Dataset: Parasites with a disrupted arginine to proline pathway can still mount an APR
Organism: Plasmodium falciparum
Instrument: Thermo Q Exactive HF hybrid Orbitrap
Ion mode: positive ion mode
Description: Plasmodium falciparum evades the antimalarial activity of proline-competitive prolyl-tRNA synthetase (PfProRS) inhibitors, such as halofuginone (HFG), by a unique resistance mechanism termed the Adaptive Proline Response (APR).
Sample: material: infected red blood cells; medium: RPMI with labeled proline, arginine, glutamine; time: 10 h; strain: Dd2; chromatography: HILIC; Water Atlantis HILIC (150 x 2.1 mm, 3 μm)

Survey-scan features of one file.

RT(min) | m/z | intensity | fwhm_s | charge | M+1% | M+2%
4.99 | 172.956 | 4.5e5 | 5 | - | - | -
4.99 | 158.096 | 4.5e5 | 1 | - | - | -
4.99 | 100.075 | 2.7e6 | 1 | - | - | -
4.99 | 144.982 | 1.7e6 | 2 | - | - | -
5.00 | 158.027 | 1.8e6 | 2 | - | - | -
5.00 | 187.225 | 1.2e6 | 1 | - | - | -
5.00 | 158.096 | 4.7e5 | 2 | 1 | 11 | -
5.01 | 165.113 | 5.5e5 | 4 | - | - | -
5.01 | 97.028 | 3.8e5 | 8 | 1 | 6 | -
5.03 | 214.093 | 4.7e5 | 1 | - | - | -
5.03 | 143.118 | 4.7e5 | 3 | - | - | -
5.04 | 168.065 | 2.0e6 | 3 | - | - | -
5.05 | 143.118 | 4.9e5 | 1 | - | - | -
5.08 | 165.113 | 7.7e5 | 3 | - | - | -
5.08 | 102.128 | 4.4e5 | 10 | - | - | -
5.09 | 158.027 | 1.8e6 | 2 | - | - | -
5.10 | 100.076 | 2.4e6 | 2 | - | - | -
5.10 | 122.097 | 6.9e5 | 2 | - | - | -
5.11 | 158.027 | 1.8e6 | 2 | - | - | -
5.12 | 165.113 | 9.5e5 | 2 | - | - | -
5.12 | 448.050 | 7.4e5 | 27 | - | - | -
5.12 | 177.043 | 7.2e5 | 9 | - | - | -
5.12 | 179.040 | 6.5e5 | 29 | - | - | -
5.12 | 393.050 | 4.7e5 | 25 | - | - | -
5.13 | 100.076 | 2.4e6 | 2 | - | - | -
5.13 | 338.049 | 2.0e6 | 21 | - | - | -
5.13 | 340.046 | 1.6e6 | 19 | - | - | -
5.13 | 336.052 | 1.0e6 | 21 | - | - | -
5.13 | 444.056 | 1.0e6 | 30 | - | - | -
5.13 | 143.118 | 9.1e5 | 8 | - | - | -
5.13 | 342.043 | 7.0e5 | 21 | - | - | -
5.13 | 442.059 | 3.8e5 | 23 | - | - | -
5.13 | 441.239 | 4.5e5 | 3 | 1 | 26 | 5
5.14 | 742.537 | 1.7e6 | 3 | 1 | 44 | 9
5.14 | 738.506 | 3.8e5 | 4 | 1 | 45 | -
5.15 | 165.113 | 1.0e6 | 2 | 1 | 10 | -
5.15 | 122.097 | 6.2e5 | 2 | 1 | 10 | -
5.16 | 714.505 | 1.3e6 | 3 | 1 | 43 | -
5.16 | 740.522 | 4.8e5 | 4 | - | - | -
5.16 | 158.027 | 1.7e6 | 2 | - | - | -
5.16 | 718.537 | 1.4e6 | 3 | 1 | 47 | -
5.16 | 169.049 | 8.1e5 | 3 | - | - | -
5.16 | 720.554 | 5.8e5 | 3 | 1 | 47 | 12
5.17 | 690.505 | 2.8e6 | 3 | 1 | 41 | -
5.17 | 692.521 | 2.6e6 | 3 | 1 | 43 | 9
5.17 | 577.518 | 2.2e6 | 3 | - | - | -
5.17 | 716.522 | 9.5e5 | 3 | 1 | 45 | -
5.17 | 604.537 | 6.6e5 | 3 | - | - | -
5.18 | 603.534 | 1.4e6 | 3 | - | - | -
5.18 | 202.071 | 6.9e5 | 3 | 1 | 9 | -
5.18 | 575.503 | 1.9e6 | 3 | 1 | 43 | -
5.18 | 599.503 | 1.3e6 | 3 | 1 | 41 | -
5.18 | 578.522 | 9.0e5 | 3 | - | - | -
5.18 | 605.550 | 7.0e5 | 3 | 1 | 41 | -
5.18 | 601.519 | 6.8e5 | 3 | 1 | 44 | -
5.18 | 449.148 | 6.5e5 | 2 | 1 | 19 | -
5.18 | 625.518 | 5.7e5 | 3 | 1 | 48 | -
5.18 | 466.175 | 4.9e5 | 2 | 1 | 22 | -
5.18 | 156.065 | 4.3e5 | 2 | - | - | -
5.19 | 158.027 | 1.8e6 | 1 | - | - | -
5.19 | 198.097 | 4.4e5 | 15 | - | - | -
5.20 | 141.000 | 8.0e5 | 11 | - | - | -
5.21 | 240.107 | 3.3e6 | 2 | - | - | -
5.21 | 205.928 | 5.7e5 | 13 | - | - | -
5.22 | 150.055 | 4.8e5 | 12 | - | - | -
5.22 | 110.020 | 1.9e6 | 3 | - | - | -
5.22 | 172.956 | 1.4e6 | 3 | - | - | -
5.22 | 203.931 | 8.5e5 | 15 | - | - | -
5.22 | 268.103 | 4.4e5 | 6 | 1 | 13 | -
5.22 | 163.133 | 4.1e5 | 13 | - | - | -
5.22 | 616.175 | 6.7e5 | 16 | 1 | 41 | 10
5.23 | 223.081 | 3.7e6 | 3 | - | - | -
5.23 | 100.075 | 3.3e6 | 2 | - | - | -
5.23 | 196.170 | 3.1e6 | 16 | - | - | -
5.23 | 97.028 | 1.8e6 | 3 | - | - | -
5.23 | 141.054 | 1.4e6 | 2 | - | - | -
5.23 | 157.024 | 6.2e5 | 2 | - | - | -
5.23 | 98.512 | 2.2e6 | 3 | - | - | -
5.23 | 205.070 | 1.9e6 | 3 | - | - | -
5.23 | 74.096 | 4.2e5 | 4 | - | - | -
5.23 | 109.028 | 4.0e5 | 3 | 1 | 12 | -
5.24 | 141.958 | 1.3e6 | 3 | - | - | -
5.24 | 141.000 | 7.7e5 | 2 | - | - | -
5.25 | 157.024 | 7.5e5 | 2 | - | - | -
5.26 | 172.956 | 1.8e6 | 2 | - | - | -
5.26 | 182.985 | 2.2e6 | 4 | - | - | -
5.27 | 98.512 | 2.7e6 | 2 | - | - | -
5.27 | 118.065 | 9.8e5 | 20 | - | - | -
5.27 | 145.049 | 9.4e5 | 4 | - | - | -
5.27 | 89.507 | 8.0e5 | 4 | - | - | -
5.27 | 100.076 | 3.6e6 | 2 | - | - | -
5.27 | 110.020 | 2.6e6 | 4 | - | - | -
5.27 | 172.956 | 2.1e6 | 1 | - | - | -
5.27 | 111.044 | 1.5e6 | 4 | - | - | -
5.27 | 300.201 | 1.0e6 | 6 | - | - | -
5.27 | 505.389 | 8.6e5 | 4 | 2 | 55 | -
5.27 | 123.044 | 6.5e5 | 5 | - | - | -
5.27 | 283.174 | 6.7e5 | 6 | 1 | 13 | -
5.28 | 139.039 | 8.2e5 | 5 | - | - | -
5.28 | 195.088 | 7.0e5 | 7 | - | - | -
5.28 | 170.053 | 5.2e5 | 6 | - | - | -
5.28 | 186.222 | 1.7e6 | 2 | - | - | -
5.28 | 194.154 | 4.5e5 | 58 | 1 | 13 | -
5.29 | 100.076 | 3.8e6 | 2 | - | - | -
5.29 | 141.958 | 2.0e6 | 3 | - | - | -
5.29 | 98.512 | 3.0e6 | 2 | - | - | -
5.29 | 158.027 | 2.3e6 | 3 | - | - | -
5.30 | 89.507 | 5.1e5 | 1 | - | - | -
5.31 | 141.958 | 2.1e6 | 1 | - | - | -
5.31 | 98.984 | 8.0e5 | 2 | - | - | -
5.31 | 111.044 | 1.7e6 | 6 | - | - | -
5.31 | 127.039 | 9.4e5 | 10 | - | - | -
5.31 | 141.000 | 9.3e5 | 2 | - | - | -
5.31 | 241.111 | 9.0e5 | 11 | 1 | 15 | -
5.31 | 139.039 | 8.4e5 | 7 | 1 | 10 | -
5.31 | 81.033 | 5.7e5 | 12 | - | - | -
5.31 | 109.028 | 5.3e5 | 10 | - | - | -
5.31 | 151.039 | 4.9e5 | 11 | - | - | -
5.31 | 95.049 | 4.7e5 | 5 | - | - | -
5.31 | 85.028 | 4.3e5 | 9 | - | - | -
5.32 | 205.071 | 3.6e6 | 10 | - | - | -
5.32 | 97.028 | 2.4e6 | 7 | - | - | -
5.32 | 186.222 | 1.5e6 | 2 | - | - | -
5.32 | 145.049 | 1.1e6 | 8 | - | - | -
5.32 | 157.049 | 8.3e5 | 14 | - | - | -
5.32 | 123.044 | 7.5e5 | 6 | - | - | -
5.32 | 286.149 | 1.0e6 | 9 | - | - | -
5.32 | 165.113 | 7.1e5 | 20 | - | - | -
5.33 | 141.054 | 2.2e6 | 8 | 1 | 8 | -
5.34 | 100.075 | 3.8e6 | 2 | - | - | -
5.34 | 141.958 | 2.5e6 | 2 | - | - | -
5.34 | 197.173 | 4.7e5 | 18 | 1 | 8 | -
5.34 | 182.985 | 3.4e6 | 7 | - | - | -
5.34 | 110.020 | 2.7e6 | 5 | - | - | -
5.34 | 172.956 | 2.6e6 | 6 | - | - | -
5.36 | 141.000 | 8.3e5 | 2 | - | - | -
5.36 | 168.065 | 4.5e5 | 1 | - | - | -
5.37 | 141.054 | 1.7e6 | 3 | - | - | -
5.37 | 227.175 | 9.4e5 | 5 | 1 | 14 | -
5.37 | 127.039 | 6.5e5 | 3 | - | - | -
5.38 | 97.028 | 1.7e6 | 4 | - | - | -
5.38 | 216.085 | 1.5e6 | 32 | - | - | -
5.38 | 172.133 | 8.4e5 | 10 | - | - | -
5.38 | 98.512 | 2.7e6 | 1 | - | - | -
5.39 | 250.987 | 1.9e6 | 16 | 1 | 3 | -
5.39 | 279.093 | 1.3e6 | 27 | - | - | -
5.39 | 74.096 | 5.8e5 | 12 | - | - | -
5.39 | 236.114 | 4.5e5 | 29 | - | - | -
5.39 | 123.081 | 3.8e5 | 16 | - | - | -
5.39 | 118.065 | 1.0e6 | 16 | - | - | -
5.39 | 168.065 | 4.7e5 | 4 | - | - | -
5.40 | 199.188 | 7.1e5 | 48 | - | - | -
5.40 | 141.000 | 8.9e5 | 2 | - | - | -
5.41 | 196.170 | 3.6e6 | 6 | - | - | -
5.41 | 144.982 | 5.2e5 | 17 | - | - | -
5.41 | 98.512 | 2.7e6 | 4 | - | - | -
5.41 | 527.402 | 1.0e6 | 4 | 2 | 55 | -
5.42 | 187.060 | 3.3e6 | 2 | - | - | -
5.42 | 113.964 | 4.3e5 | 14 | - | - | -
5.42 | 186.221 | 9.8e5 | 2 | - | - | -
5.42 | 111.044 | 7.3e5 | 4 | - | - | -
5.42 | 137.046 | 6.4e5 | 3 | - | - | -
5.42 | 210.097 | 4.6e5 | 8 | - | - | -
5.43 | 141.958 | 3.4e6 | 5 | 1 | 3 | -
5.43 | 228.108 | 1.5e6 | 8 | 1 | 9 | -
5.43 | 89.507 | 8.9e5 | 9 | - | - | -
5.43 | 193.071 | 5.6e5 | 7 | - | - | -
5.45 | 233.063 | 1.1e6 | 7 | 1 | 8 | -
5.45 | 174.953 | 1.0e6 | 15 | - | - | -
5.45 | 172.133 | 9.9e5 | 4 | - | - | -
5.45 | 195.088 | 7.1e5 | 10 | - | - | -
5.45 | 141.958 | 3.4e6 | 2 | - | - | -
5.45 | 197.173 | 5.1e5 | 11 | - | - | -
5.46 | 158.027 | 3.1e6 | 6 | - | - | -
5.46 | 204.087 | 5.0e5 | 3 | - | - | -
5.46 | 214.093 | 4.0e5 | 1 | - | - | -
5.48 | 163.133 | 5.2e5 | 41 | - | - | -
5.48 | 89.507 | 4.9e5 | 2 | - | - | -
5.48 | 172.956 | 3.0e6 | 10 | 1 | 5 | -
5.48 | 98.512 | 2.8e6 | 4 | - | - | -
5.48 | 131.930 | 9.5e5 | 19 | - | - | -
5.48 | 113.964 | 5.2e5 | 10 | - | - | -
5.48 | 168.065 | 4.4e5 | 3 | - | - | -
5.49 | 110.020 | 2.0e6 | 3 | - | - | -
5.49 | 513.387 | 4.1e5 | 4 | 2 | 60 | -
5.49 | 97.969 | 4.0e5 | 18 | - | - | -
5.49 | 100.075 | 3.7e6 | 2 | - | - | -
5.49 | 172.133 | 9.3e5 | 6 | - | - | -
5.49 | 174.953 | 9.2e5 | 2 | - | - | -
5.50 | 168.065 | 4.1e5 | 2 | - | - | -
5.51 | 141.000 | 8.1e5 | 5 | - | - | -
5.51 | 195.088 | 6.3e5 | 2 | - | - | -
5.51 | 159.969 | 5.9e5 | 19 | - | - | -
5.52 | 204.086 | 1.2e6 | 3 | - | - | -
5.53 | 158.027 | 2.3e6 | 9 | - | - | -
5.53 | 216.085 | 1.3e6 | 9 | - | - | -
5.53 | 100.075 | 3.5e6 | 2 | - | - | -
5.53 | 168.065 | 4.1e5 | 3 | - | - | -
5.53 | 196.169 | 3.3e6 | 6 | - | - | -
5.53 | 199.188 | 6.9e5 | 2 | - | - | -
5.53 | 195.088 | 5.2e5 | 15 | - | - | -
5.53 | 184.985 | 4.3e5 | 3 | - | - | -
5.54 | 774.541 | 3.1e6 | 3 | 1 | 49 | -
5.54 | 549.415 | 8.7e5 | 3 | 2 | 63 | -
5.56 | 186.076 | 4.5e5 | 3 | - | - | -
5.57 | 100.076 | 2.7e6 | 2 | - | - | -
5.57 | 138.055 | 5.2e5 | 3 | - | - | -
5.57 | 118.065 | 8.3e5 | 6 | - | - | -
5.57 | 199.188 | 5.9e5 | 5 | - | - | -
5.58 | 83.616 | 5.2e5 | 3 | - | - | -
5.58 | 788.520 | 4.9e5 | 4 | 1 | 50 | -
5.60 | 738.542 | 6.0e5 | 3 | 1 | 48 | -
5.60 | 790.536 | 1.5e6 | 3 | 1 | 50 | -
5.60 | 138.055 | 1.3e6 | 3 | - | - | -
5.60 | 344.227 | 9.6e5 | 6 | 1 | 17 | -
5.60 | 83.616 | 3.9e5 | 4 | - | - | -
5.61 | 792.552 | 1.2e6 | 4 | 1 | 45 | -
5.61 | 794.568 | 1.0e6 | 3 | - | - | -
5.61 | 172.133 | 4.8e5 | 3 | - | - | -
5.62 | 100.076 | 2.6e6 | 2 | - | - | -
5.62 | 722.511 | 8.4e5 | 3 | 1 | 47 | -
5.62 | 796.584 | 4.9e5 | 4 | 1 | 50 | 11
5.62 | 795.571 | 4.6e5 | 4 | - | - | -
5.63 | 158.027 | 1.4e6 | 3 | - | - | -
5.63 | 172.956 | 9.9e5 | 1 | - | - | -
5.63 | 141.958 | 2.3e6 | 4 | - | - | -
5.63 | 141.000 | 7.1e5 | 2 | - | - | -
5.64 | 728.558 | 1.7e6 | 4 | 1 | 46 | -
5.64 | 138.055 | 1.3e6 | 2 | 1 | 9 | -
5.64 | 172.956 | 9.3e5 | 3 | - | - | -
5.64 | 731.577 | 9.3e5 | 3 | - | - | -
5.64 | 110.020 | 9.3e5 | 2 | - | - | -
5.64 | 782.604 | 9.0e5 | 4 | 1 | 49 | 13
5.64 | 168.065 | 5.9e5 | 4 | 1 | 13 | -
5.64 | 98.512 | 1.2e6 | 3 | - | - | -
5.65 | 244.079 | 3.4e6 | 4 | - | - | -
5.65 | 730.573 | 2.1e6 | 3 | - | - | -
5.65 | 186.076 | 2.0e6 | 7 | - | - | -
5.65 | 755.576 | 9.3e5 | 4 | 1 | 18 | -
5.65 | 141.000 | 6.2e5 | 2 | - | - | -
5.66 | 82.279 | 4.9e5 | 2 | - | - | -
5.66 | 222.097 | 4.2e5 | 8 | - | - | -
5.66 | 304.299 | 1.6e6 | 1 | - | - | -
5.67 | 244.079 | 3.6e6 | 5 | 1 | 9 | 2
5.67 | 726.542 | 1.5e6 | 3 | 1 | 50 | -
5.67 | 738.506 | 1.2e6 | 3 | 1 | 50 | -
5.67 | 136.062 | 9.5e5 | 2 | - | - | -
5.67 | 700.526 | 8.3e5 | 3 | 1 | 38 | -
5.68 | 196.169 | 2.9e6 | 2 | - | - | -
5.68 | 141.000 | 7.1e5 | 3 | - | - | -
5.69 | 182.985 | 3.0e6 | 8 | - | - | -
5.69 | 571.428 | 6.4e5 | 4 | 2 | 62 | -
5.69 | 216.085 | 1.1e6 | 4 | - | - | -
5.69 | 136.062 | 9.8e5 | 2 | 1 | 8 | -
5.69 | 138.055 | 8.8e5 | 2 | - | - | -
5.69 | 118.065 | 7.5e5 | 2 | - | - | -
5.70 | 746.569 | 2.6e6 | 3 | 1 | 49 | 14
5.70 | 141.958 | 2.5e6 | 1 | - | - | -
5.70 | 98.512 | 1.0e6 | 3 | - | - | -
5.70 | 172.956 | 8.9e5 | 5 | - | - | -
5.71 | 136.062 | 8.8e5 | 2 | - | - | -
5.71 | 205.068 | 6.5e5 | 6 | - | - | -
5.71 | 79.836 | 6.3e5 | 3 | - | - | -
5.71 | 348.325 | 6.2e5 | 5 | 1 | 30 | -
5.72 | 91.054 | 7.6e5 | 5 | 1 | 9 | -
5.72 | 338.260 | 7.1e5 | 5 | 1 | 24 | 34
5.72 | 577.518 | 4.3e5 | 3 | 1 | 37 | -
5.73 | 76.074 | 9.5e5 | 5 | - | - | -
5.73 | 124.087 | 2.8e6 | 2 | - | - | -
5.73 | 714.505 | 5.7e5 | 4 | - | - | -
5.74 | 76.073 | 1.0e6 | 5 | - | - | -
5.74 | 305.298 | 8.3e5 | 3 | - | - | -
5.74 | 98.512 | 8.1e5 | 2 | - | - | -
5.74 | 141.000 | 7.0e5 | 3 | - | - | -
5.75 | 360.362 | 6.8e5 | 3 | 1 | 32 | -
5.75 | 244.079 | 2.7e6 | 3 | - | - | -
5.75 | 690.505 | 8.7e5 | 3 | 1 | 37 | -
5.75 | 704.558 | 4.2e5 | 3 | 1 | 45 | -
5.76 | 141.958 | 2.5e6 | 7 | - | - | -
5.76 | 328.320 | 1.2e6 | 6 | 1 | 25 | 17
5.76 | 110.020 | 8.2e5 | 3 | - | - | -
5.76 | 98.512 | 7.6e5 | 3 | - | - | -
5.76 | 375.344 | 5.6e5 | 6 | - | - | -
5.77 | 304.309 | 5.6e5 | 2 | - | - | -
5.77 | 374.341 | 1.9e6 | 7 | - | - | -
5.77 | 692.521 | 3.9e5 | 3 | 1 | 50 | 13
5.78 | 196.169 | 3.4e6 | 7 | - | - | -
5.78 | 204.086 | 1.2e6 | 3 | - | - | -
5.78 | 320.294 | 8.8e5 | 6 | 1 | 23 | -
5.78 | 144.982 | 5.0e5 | 19 | - | - | -
5.78 | 118.065 | 8.8e5 | 7 | - | - | -
5.79 | 216.085 | 1.3e6 | 4 | - | - | -
5.80 | 187.225 | 1.1e6 | 1 | - | - | -
5.80 | 141.000 | 7.4e5 | 3 | - | - | -
5.81 | 182.985 | 3.5e6 | 11 | - | - | -
5.81 | 100.076 | 3.4e6 | 3 | - | - | -
5.81 | 124.087 | 3.3e6 | 2 | - | - | -
5.81 | 110.020 | 6.6e5 | 4 | - | - | -
5.81 | 788.542 | 3.2e6 | 4 | 1 | 45 | -
5.81 | 790.559 | 9.1e5 | 4 | 1 | 46 | 9
5.81 | 172.133 | 6.2e5 | 12 | - | - | -
5.82 | 263.073 | 9.5e5 | 12 | - | - | -
5.82 | 593.441 | 8.7e5 | 3 | 2 | 63 | -
5.82 | 314.305 | 8.0e5 | 7 | - | - | -
5.82 | 228.268 | 4.6e5 | 8 | 1 | 18 | -
5.83 | 100.075 | 3.3e6 | 3 | - | - | -
5.83 | 187.225 | 3.3e6 | 3 | 1 | 6 | -
5.83 | 244.079 | 1.7e6 | 5 | - | - | -
5.83 | 195.088 | 5.9e5 | 53 | 1 | 11 | -
5.83 | 364.320 | 5.2e5 | 6 | - | - | -
5.83 | 158.027 | 1.8e6 | 5 | - | - | -
5.83 | 172.133 | 7.8e5 | 2 | - | - | -
5.83 | 141.000 | 7.4e5 | 4 | - | - | -
5.84 | 299.161 | 5.8e5 | 3 | 1 | 11 | -
5.84 | 302.296 | 4.7e5 | 6 | - | - | -
5.85 | 196.170 | 3.8e6 | 4 | - | - | -
5.85 | 124.087 | 3.3e6 | 5 | - | - | -
5.85 | 172.133 | 7.3e5 | 2 | - | - | -
5.85 | 370.431 | 5.2e5 | 4 | 1 | 12 | -
5.86 | 204.087 | 1.8e6 | 8 | - | - | -
5.86 | 118.065 | 8.1e5 | 4 | - | - | -
5.86 | 126.055 | 5.7e5 | 9 | - | - | -
5.86 | 158.027 | 2.2e6 | 5 | - | - | -
5.86 | 615.178 | 1.3e6 | 5 | - | - | -
5.86 | 216.085 | 1.2e6 | 6 | - | - | -
5.87 | 110.020 | 5.3e5 | 4 | - | - | -
5.88 | 141.958 | 2.5e6 | 4 | - | - | -
5.88 | 286.310 | 4.6e5 | 6 | - | - | -
5.88 | 616.179 | 3.8e5 | 6 | - | - | -
5.89 | 141.958 | 2.3e6 | 2 | - | - | -
5.89 | 118.065 | 7.8e5 | 4 | - | - | -
5.90 | 172.956 | 6.6e5 | 7 | 1 | 9 | -
5.90 | 141.000 | 6.5e5 | 1 | - | - | -
5.90 | 340.393 | 3.2e6 | 4 | 1 | 27 | 4
5.90 | 358.367 | 3.1e6 | 6 | 1 | 23 | 3
5.90 | 244.263 | 2.1e6 | 6 | 1 | 16 | -
5.90 | 388.253 | 1.1e6 | 6 | 1 | 18 | -
5.91 | 74.096 | 4.7e5 | 14 | - | - | -
5.92 | 244.079 | 2.0e6 | 6 | - | - | -
5.92 | 242.284 | 9.0e5 | 5 | - | - | -
5.92 | 286.273 | 4.8e5 | 7 | - | - | -
5.93 | 376.356 | 1.6e6 | 9 | 1 | 28 | 3
5.93 | 330.299 | 8.2e5 | 7 | - | - | -
5.93 | 304.284 | 5.1e5 | 17 | - | - | -
5.93 | 124.087 | 2.9e6 | 2 | - | - | -
5.93 | 258.279 | 1.9e6 | 3 | 1 | 17 | -
5.94 | 141.958 | 1.5e6 | 1 | - | - | -
5.94 | 615.454 | 8.1e5 | 3 | 2 | 64 | -
5.94 | 171.149 | 3.9e5 | 29 | - | - | -
5.95 | 258.279 | 1.6e6 | 3 | - | - | -
5.95 | 172.133 | 6.2e5 | 2 | - | - | -
5.95 | 124.087 | 3.1e6 | 1 | - | - | -
5.95 | 312.362 | 2.1e6 | 4 | 1 | 24 | -
5.95 | 204.087 | 7.3e5 | 4 | - | - | -
5.95 | 348.289 | 6.1e5 | 6 | 1 | 30 | -
5.95 | 423.288 | 3.9e5 | 3 | 1 | 17 | -
5.96 | 158.027 | 2.1e6 | 2 | - | - | -
5.96 | 216.085 | 1.4e6 | 31 | - | - | -
5.96 | 141.000 | 7.1e5 | 4 | - | - | -
5.97 | 100.076 | 3.8e6 | 8 | - | - | -
5.97 | 124.087 | 2.8e6 | 1 | - | - | -
5.97 | 302.305 | 3.2e6 | 7 | 1 | 18 | -
5.97 | 141.958 | 1.8e6 | 3 | - | - | -
5.98 | 196.170 | 3.8e6 | 7 | - | - | -
5.98 | 349.329 | 2.8e6 | 8 | 1 | 12 | -
5.98 | 300.325 | 9.0e5 | 5 | - | - | -
5.98 | 202.216 | 8.0e5 | 4 | - | - | -
5.98 | 158.027 | 1.9e6 | 2 | - | - | -
5.99 | 141.000 | 7.4e5 | 2 | - | - | -
6.00 | 158.027 | 2.0e6 | 5 | - | - | -
6.00 | 118.065 | 8.3e5 | 9 | - | - | -
6.00 | 130.159 | 3.6e6 | 2 | - | - | -
6.00 | 141.958 | 1.4e6 | 2 | - | - | -
6.02 | 284.331 | 1.8e6 | 4 | - | - | -
6.02 | 334.273 | 1.5e6 | 6 | 1 | 21 | -
6.02 | 230.247 | 2.7e6 | 3 | 1 | 15 | 1
6.02 | 182.985 | 1.5e6 | 3 | - | - | -
6.02 | 370.367 | 4.0e5 | 4 | 1 | 22 | -
6.03 | 100.075 | 3.6e6 | 2 | - | - | -
6.03 | 272.294 | 1.2e6 | 7 | - | - | -
6.03 | 608.391 | 5.5e5 | 4 | 1 | 29 | -
6.03 | 231.170 | 5.2e5 | 6 | 1 | 12 | -
6.03 | 197.173 | 5.1e5 | 28 | - | - | -
6.03 | 285.334 | 4.4e5 | 4 | - | - | -
6.03 | 141.000 | 7.9e5 | 2 | - | - | -
6.03 | 74.096 | 4.9e5 | 2 | - | - | -
6.04 | 131.163 | 1.0e6 | 1 | - | - | -
6.04 | 402.357 | 8.5e5 | 5 | - | - | -
6.04 | 368.351 | 4.8e5 | 4 | 1 | 22 | -
6.05 | 100.075 | 3.6e6 | 2 | - | - | -
6.05 | 320.258 | 2.6e6 | 6 | 1 | 22 | 3
6.05 | 217.154 | 8.9e5 | 7 | - | - | -
6.05 | 637.467 | 5.3e5 | 4 | 2 | 77 | -
6.06 | 360.289 | 1.1e6 | 10 | - | - | -
6.07 | 100.075 | 3.7e6 | 4 | 1 | 6 | -
6.07 | 141.000 | 7.4e5 | 3 | - | - | -
6.08 | 342.336 | 7.1e5 | 4 | 1 | 23 | -
6.08 | 558.318 | 3.4e6 | 3 | 1 | 30 | -
6.08 | 124.087 | 2.7e6 | 4 | - | - | -
6.08 | 182.985 | 1.4e6 | 3 | - | - | -
